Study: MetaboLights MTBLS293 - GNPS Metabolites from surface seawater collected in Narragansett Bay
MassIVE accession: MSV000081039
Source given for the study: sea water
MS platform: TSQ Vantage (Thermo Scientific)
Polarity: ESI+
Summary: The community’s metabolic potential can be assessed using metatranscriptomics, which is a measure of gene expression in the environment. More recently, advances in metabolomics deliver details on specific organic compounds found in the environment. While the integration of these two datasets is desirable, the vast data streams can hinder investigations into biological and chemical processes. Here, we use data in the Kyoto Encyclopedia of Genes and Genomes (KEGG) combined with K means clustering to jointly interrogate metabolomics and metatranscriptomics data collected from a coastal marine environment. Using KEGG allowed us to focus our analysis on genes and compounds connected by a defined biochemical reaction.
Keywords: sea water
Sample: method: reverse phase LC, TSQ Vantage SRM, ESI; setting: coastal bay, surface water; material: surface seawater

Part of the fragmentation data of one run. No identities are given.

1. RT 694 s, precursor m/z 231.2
strong (>30%): 186.1 231.2
medium (5-30%): 80.9 84.9 96.1 113.8 141.0 145.2 148.9 160.1 172.1 175.1 177.2 185.0 188.9 189.8 192.2 195.3 203.2 212.8 213.3 214.1

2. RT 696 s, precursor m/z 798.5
strong (>30%): 667.2 727.2 781.2
medium (5-30%): 353.0 684.2 743.6 760.5 763.2 798.5
weak (<5%): 322.9 646.8 693.0 781.7

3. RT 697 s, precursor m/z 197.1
strong (>30%): 135.0 179.0
medium (5-30%): 161.0
weak (<5%): 92.8 107.0 121.0 133.0 137.0 151.1 155.9

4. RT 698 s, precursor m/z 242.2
strong (>30%): 197.2
medium (5-30%): 135.7 170.9 186.1 195.9 201.1 207.1 213.9 224.1 225.2 242.2
weak (<5%): 119.9 128.1 169.0 174.1 176.0 189.1 191.8 206.3 210.1 215.2 230.2

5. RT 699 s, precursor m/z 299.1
strong (>30%): 164.9
medium (5-30%): 129.0 135.1 281.1
weak (<5%): 106.9 146.5 147.1 171.1 173.1 180.8 201.1 215.0 233.2 245.2 253.2 254.4 257.0 258.0 263.1 267.2 298.8

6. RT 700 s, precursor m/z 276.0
strong (>30%): 234.9
medium (5-30%): 198.0 198.8 212.2 229.8 233.7 259.0 267.2
weak (<5%): 122.7 125.1 131.9 161.1 177.3 197.2 216.0 217.0 219.4 240.1 248.0 257.3 258.1 276.4

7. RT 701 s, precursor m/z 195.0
strong (>30%): 153.9
medium (5-30%): 88.9 133.1 134.9 177.1 195.1
weak (<5%): 58.0 106.9 136.0 138.1 149.0 151.0 153.1 163.1 167.0 174.3

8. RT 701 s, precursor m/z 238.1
strong (>30%): 193.2 196.9 220.2 221.0 229.3
medium (5-30%): 131.8 154.1 156.2 192.6 206.2 210.3 215.0 238.3
weak (<5%): 97.9 131.1 175.0 191.8

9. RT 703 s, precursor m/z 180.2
strong (>30%): 159.0 167.9
medium (5-30%): 159.6 162.1 163.2 168.5 180.0
weak (<5%): 88.0 90.0 107.0 120.9 134.1 136.2 138.1 139.0 150.1 157.0 166.5 176.7

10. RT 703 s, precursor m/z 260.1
strong (>30%): 219.0 225.2 228.1 242.0 243.2
medium (5-30%): 118.2 129.0 143.0 165.8 175.0 184.8 197.1 214.2 215.1 217.1 218.3 223.9 236.7 241.4
weak (<5%): 160.0 196.1 203.0

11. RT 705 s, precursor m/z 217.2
strong (>30%): 127.0 154.9 176.1 199.0 217.1
medium (5-30%): 73.0 99.0 118.9 128.9 145.2 170.5 171.1 172.1 173.0 175.0 188.5 196.1 198.1 200.0 205.9
weak (<5%): 109.0 112.8

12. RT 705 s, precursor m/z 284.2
strong (>30%): 239.2 284.4
medium (5-30%): 88.0 134.1 136.9 151.0 163.2 172.0 176.2 197.2 205.1 206.8 225.2 243.0 248.9 252.1 258.1 263.9 264.9 266.2 267.4
weak (<5%): 149.0

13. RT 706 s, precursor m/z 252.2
strong (>30%): 235.1
medium (5-30%): 136.1 179.1 193.2 196.2 207.0 210.7 224.2 234.2 242.8 252.3
weak (<5%): 102.2 117.3 135.1 165.1 174.9 176.0 177.8 181.9 194.2 217.4 228.7

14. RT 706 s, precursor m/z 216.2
strong (>30%): 174.9 197.8 216.1
medium (5-30%): 157.1 171.1 199.1
weak (<5%): 108.1 145.0 159.9 169.9 187.2 188.0 195.6 203.9

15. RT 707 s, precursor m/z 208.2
strong (>30%): 149.0 166.9 185.1 191.1
medium (5-30%): 125.9 136.2 152.2 166.1 168.3 187.1 190.0 199.2
weak (<5%): 122.2 124.1 130.7 140.0 168.9 180.2 181.1 196.0 208.3

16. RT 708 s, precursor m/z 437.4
strong (>30%): 392.0 428.1 428.7
medium (5-30%): 177.1 221.1 242.8 243.4 251.5 273.6 391.1 419.1
weak (<5%): 133.1 199.1 207.8 229.6 265.0 287.2 296.3 384.1 406.1 406.6 414.9

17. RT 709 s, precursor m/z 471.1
strong (>30%): 309.0
medium (5-30%): 184.9 310.0 337.2 365.0 409.3 424.9 430.0 435.4 453.2 454.5
weak (<5%): 229.2 239.2 314.0 371.0 385.6 392.2 413.3 424.2 426.0 434.5 448.9

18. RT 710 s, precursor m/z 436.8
strong (>30%): 391.0 428.2
medium (5-30%): 221.1 243.0
weak (<5%): 133.1 177.1 229.6 251.5 265.0 274.0 279.1 287.2 309.0 375.1 384.0 392.7 401.3 406.2 414.6 418.9 429.0 429.6

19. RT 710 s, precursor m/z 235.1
strong (>30%): 100.9 179.0 193.9
medium (5-30%): 192.9 211.7 217.0 217.9 235.1
weak (<5%): 72.9 123.0 124.9 129.2 145.0 148.8 175.0 185.1 189.1 190.2 192.2 201.0 214.3 218.5

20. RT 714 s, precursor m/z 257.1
strong (>30%): 197.0 215.9 239.0
medium (5-30%): 131.2 136.1 151.2 183.0 199.2 200.9 212.2 221.2 226.8 233.8 236.5 238.0 244.6 248.0 257.2
weak (<5%): 132.9 155.1 214.9 240.1

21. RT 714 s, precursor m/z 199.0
strong (>30%): 68.9 80.9 83.0 97.0 106.9 110.9 121.0 158.0 199.2
medium (5-30%): 71.9 78.9 83.9 86.0 92.9 94.9 100.0 114.0 125.0 128.1 163.1 180.2 181.1

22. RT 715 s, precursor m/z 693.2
strong (>30%): 648.7 672.2 675.2
medium (5-30%): 340.3 410.0 623.4
weak (<5%): 474.2 591.9

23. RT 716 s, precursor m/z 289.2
strong (>30%): 198.0 243.0 245.2 247.9 271.2 277.5
medium (5-30%): 101.3 144.9 147.4 156.2 183.1 184.2 214.0 215.3 229.1 230.9 235.5 253.3 266.1 268.7 270.3 272.3

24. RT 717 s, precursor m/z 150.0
strong (>30%): 129.4
medium (5-30%): 105.9 108.0 121.9 138.2 150.0
weak (<5%): 72.0 104.0 105.3 108.8 113.8 131.9 132.5 133.1 135.0 139.1 140.2

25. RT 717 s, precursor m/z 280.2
strong (>30%): 128.1 164.9 166.9 193.2 206.0 235.0 238.9 259.1 260.0 262.0 267.9
medium (5-30%): 149.0 149.9 188.1 201.0 202.1 205.2 230.3 234.2 265.0 271.6 280.0

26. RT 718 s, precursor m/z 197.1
strong (>30%): 135.0 179.0
medium (5-30%): 155.9 161.0
weak (<5%): 106.9 121.0 123.0 133.1 137.1 141.0 151.0 154.9 165.1 176.4 177.1 178.3 180.0 184.8 197.4

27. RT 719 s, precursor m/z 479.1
strong (>30%): 317.1 318.0
medium (5-30%): 281.2 438.9 444.8 461.1 462.1
weak (<5%): 137.0 179.2 237.0 283.2 380.2 399.1 426.9 433.5 434.1 442.9 443.9 448.9 462.8

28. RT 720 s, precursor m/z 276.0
strong (>30%): 234.8
medium (5-30%): 209.1 216.2 230.1 245.8 252.7 257.1 258.1 258.9
weak (<5%): 107.9 159.0 188.1 196.0 215.1 231.0 233.2 237.8 239.8 241.1 243.8 267.1 276.3

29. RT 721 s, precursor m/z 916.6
strong (>30%): 899.0 916.3
medium (5-30%): 890.7 898.3 903.9
weak (<5%): 441.2 535.9 573.2 624.2 753.5 899.6 916.9

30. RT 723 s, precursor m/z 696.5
strong (>30%): 223.2 428.9 479.0 619.1 679.6
medium (5-30%): 456.2 489.9 496.9 559.1 578.2 579.0
weak (<5%): 638.6

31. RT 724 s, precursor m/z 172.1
strong (>30%): 155.0
medium (5-30%): 88.9 89.9 125.9 172.0
weak (<5%): 71.8 73.0 102.0 130.1 130.9 144.0 151.3 154.1 160.1

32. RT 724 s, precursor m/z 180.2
strong (>30%): 159.6 163.2 180.0
medium (5-30%): 90.1 98.0 139.0 162.2
weak (<5%): 88.0 118.1 122.2 123.0 135.0 138.1 141.1 152.2 168.5

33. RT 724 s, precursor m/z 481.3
strong (>30%): 472.7
medium (5-30%): 319.2 445.2 459.0 463.2 471.7 473.3
weak (<5%): 227.2 256.8 274.8 293.6 322.2 328.2 342.9 345.1 382.2 391.1 394.0 420.2 435.0 446.2 474.6

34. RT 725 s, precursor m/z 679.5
strong (>30%): 548.4 661.4
medium (5-30%): 322.3 435.5
weak (<5%): 341.2 408.9 417.4 454.3 549.6 566.4 632.3 643.4 652.7 679.5

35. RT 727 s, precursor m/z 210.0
strong (>30%): 127.0 169.0 210.1
medium (5-30%): 100.2 131.1 151.0 154.2 165.2 167.1 173.1 186.7 189.0 189.6 191.3 192.0 192.9 194.2 197.7 198.4 201.7
weak (<5%): 168.3 180.6

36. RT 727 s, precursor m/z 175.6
strong (>30%): 133.9 148.0 154.5 155.0 163.5
medium (5-30%): 104.9 117.9 121.9 125.2 129.1 130.0 133.0 135.0 149.1 157.0 161.0 164.1
weak (<5%): 69.0 87.9 107.9 146.1 158.0

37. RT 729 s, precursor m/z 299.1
strong (>30%): 164.9
medium (5-30%): 135.0 147.0 173.1 252.9 254.2 258.2 280.6 281.1 299.1
weak (<5%): 110.8 119.2 179.2 215.0 234.3 239.2 241.3 248.9 255.3 257.1 263.9 290.8

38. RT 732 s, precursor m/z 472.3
strong (>30%): 177.1 198.9 221.0 243.0 264.9 427.1 428.1
medium (5-30%): 155.0 168.1 195.1 287.0 327.1 351.2 353.2 406.1 419.2 441.1 449.8 450.4 454.5 459.1 463.1

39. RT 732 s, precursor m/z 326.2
strong (>30%): 270.2 309.1
medium (5-30%): 215.1 266.8 268.2 269.1 284.9 290.9 308.1
weak (<5%): 125.2 154.2 193.4 213.1 228.2 234.2 241.1 251.0 258.5 279.9 298.1

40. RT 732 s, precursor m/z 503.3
strong (>30%): 494.6
medium (5-30%): 360.5 375.7 397.3 457.2 464.9 472.5 480.7 484.5 492.7 493.7
weak (<5%): 221.1 230.2 306.0 309.0 397.8 419.3 429.1 472.0 481.2 485.2 495.3

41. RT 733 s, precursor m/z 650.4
strong (>30%): 632.5 633.2
medium (5-30%): 561.3 591.4 599.9 603.9 615.5 624.2 633.8 641.8
weak (<5%): 522.6

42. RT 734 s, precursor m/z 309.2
strong (>30%): 116.9 175.0 193.1 233.0 291.1
medium (5-30%): 101.0 227.0 251.1 262.8 267.9 278.1 292.0
weak (<5%): 111.0 114.8 149.1 218.8 221.0 241.3 253.0 273.0 288.3 309.0

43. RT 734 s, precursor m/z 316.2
strong (>30%): 211.0 263.1 281.0
medium (5-30%): 133.1 152.9 171.0 192.8 195.4 217.1 227.2 235.0 239.1 242.3 255.0 257.0 269.9 271.0 273.0 274.9 299.1
weak (<5%): 245.1 298.2

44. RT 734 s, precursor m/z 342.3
strong (>30%): 123.1 140.0 296.3 324.2 325.2 332.8
medium (5-30%): 185.0 207.3 212.2 218.2 223.4 224.2 242.3 260.8 278.2 279.2 281.9 300.2 300.8 306.9 328.5 333.9

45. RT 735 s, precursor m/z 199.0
strong (>30%): 68.9 81.0 83.0 95.0 96.9 106.9 121.0 157.9 199.2
medium (5-30%): 66.9 70.9 71.9 78.9 85.9 93.0 99.9 109.0 110.9 114.0 125.0 128.1 181.1

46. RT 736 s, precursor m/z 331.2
strong (>30%): 331.2
medium (5-30%): 295.1 313.2
weak (<5%): 217.2 265.3 273.2 276.2 277.2 282.0 284.9 290.0 294.3

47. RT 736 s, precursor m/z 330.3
strong (>30%): 264.3 276.2 294.2 312.1
medium (5-30%): 282.2 295.0 312.7
weak (<5%): 133.2 135.0 205.1 211.1 246.0 259.2 267.2 277.3 283.9 289.1 298.3 302.1 313.2 316.2 330.4

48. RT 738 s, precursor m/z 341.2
strong (>30%): 133.0 161.1 203.2 211.1 221.1 267.1 285.3 295.2 313.1 323.3
medium (5-30%): 145.1 157.1 163.1 165.1 179.0 189.1 195.2 197.0 207.1 213.1 257.2 263.1

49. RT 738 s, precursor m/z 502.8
strong (>30%): 494.0
medium (5-30%): 177.0 199.1 207.4 221.1 229.6 243.1 251.5 265.0 273.7 287.0 295.5 308.9 344.0 353.1 375.0 397.0 450.4 458.7 472.3 480.7 484.7

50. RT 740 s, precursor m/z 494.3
strong (>30%): 177.0 199.1 221.1 243.0 450.2
medium (5-30%): 155.0 161.0 175.0 265.1 309.0 333.0 352.9 377.3 397.0 441.0 472.2 494.4
weak (<5%): 283.5 371.3 428.3 434.0 472.7

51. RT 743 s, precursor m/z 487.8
strong (>30%): 251.6 316.5 397.7 404.0 420.9 469.3 470.3 471.3
medium (5-30%): 188.8 214.4 341.1 357.2 373.2 385.3 392.5 412.3 424.2 425.5 435.1 453.2 479.1 480.0

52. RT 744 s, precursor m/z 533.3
strong (>30%): 524.7
medium (5-30%): 273.6 317.7 502.6 503.2 514.9 516.2 516.8 525.3
weak (<5%): 221.2 251.4 295.5 308.0 340.2 361.6 405.3 469.5 471.8 480.9 494.1 497.9 501.1

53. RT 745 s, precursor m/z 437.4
strong (>30%): 391.9
medium (5-30%): 215.3 278.9 280.2 390.9 392.4 393.4 419.3 420.1 428.5
weak (<5%): 167.2 237.3 260.5 274.1 331.1 345.2 353.3 368.1 378.5 385.5 401.0 403.8

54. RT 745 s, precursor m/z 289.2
strong (>30%): 145.1 242.9 247.8 271.2
medium (5-30%): 107.1 125.2 155.1 179.1 180.2 185.3 203.1 216.9 225.1 229.2 233.2 247.2 248.9 254.0 261.8 265.1 270.7 272.0

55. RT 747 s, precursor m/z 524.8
strong (>30%): 221.0 480.7 516.1
medium (5-30%): 177.0 184.1 199.2 207.3 229.6 243.0 251.6 265.0 273.3 282.2 283.2 309.1 353.2 440.8 472.0 502.7 506.0 507.5
weak (<5%): 295.5

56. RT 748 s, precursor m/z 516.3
strong (>30%): 177.1 199.0 221.2 243.0 265.0 287.0 472.2 499.1
medium (5-30%): 145.9 155.1 179.3 220.2 309.0 353.0 394.9 397.1 441.2 443.4 450.4 459.1 475.1 494.2

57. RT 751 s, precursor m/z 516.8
strong (>30%): 177.1 199.1 221.1 243.1
medium (5-30%): 155.0 243.6 265.1 265.7 287.0 309.1 353.3 397.2 450.7 463.2 472.0 472.8 494.1 494.7 498.2 499.5
weak (<5%): 435.3 503.2

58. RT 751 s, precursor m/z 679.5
strong (>30%): 661.4
medium (5-30%): 435.3 452.3 643.6
weak (<5%): 209.1 210.1 226.3 308.5 326.1 336.2 337.3 417.4 434.8 436.4 453.2 471.4 552.5 562.1 569.6

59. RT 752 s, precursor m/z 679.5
strong (>30%): 661.4 662.4
medium (5-30%): 435.3
weak (<5%): 209.3 210.2 226.2 326.3 336.1 337.2 436.4 452.4 453.3 471.4 562.5 569.4 643.5 644.5 663.2

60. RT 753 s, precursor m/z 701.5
strong (>30%): 684.5
medium (5-30%): 245.2 322.3 475.4 701.8
weak (<5%): 392.4 429.1 431.2 490.3 543.4 591.4 592.7 607.6 618.5 658.5 659.3 666.5

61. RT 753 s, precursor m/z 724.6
strong (>30%): 679.4
medium (5-30%): 576.9 578.2 660.3 679.9 688.1 692.7
weak (<5%): 284.2 286.9 544.9 594.9

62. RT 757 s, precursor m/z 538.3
strong (>30%): 177.1 199.1 221.1 243.0 265.1 308.9 485.2 494.1
medium (5-30%): 243.5 289.2 353.1 418.5 438.4 441.0 446.4 516.3 520.3 529.7
weak (<5%): 283.1 327.2 414.9 477.2

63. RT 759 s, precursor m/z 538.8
strong (>30%): 177.0 199.0 221.0 243.0 264.9 516.3
medium (5-30%): 175.2 179.1 199.7 265.6 309.1 309.8 353.0 371.1 397.1 450.3 483.3 484.9 487.2 494.2 494.8 520.2
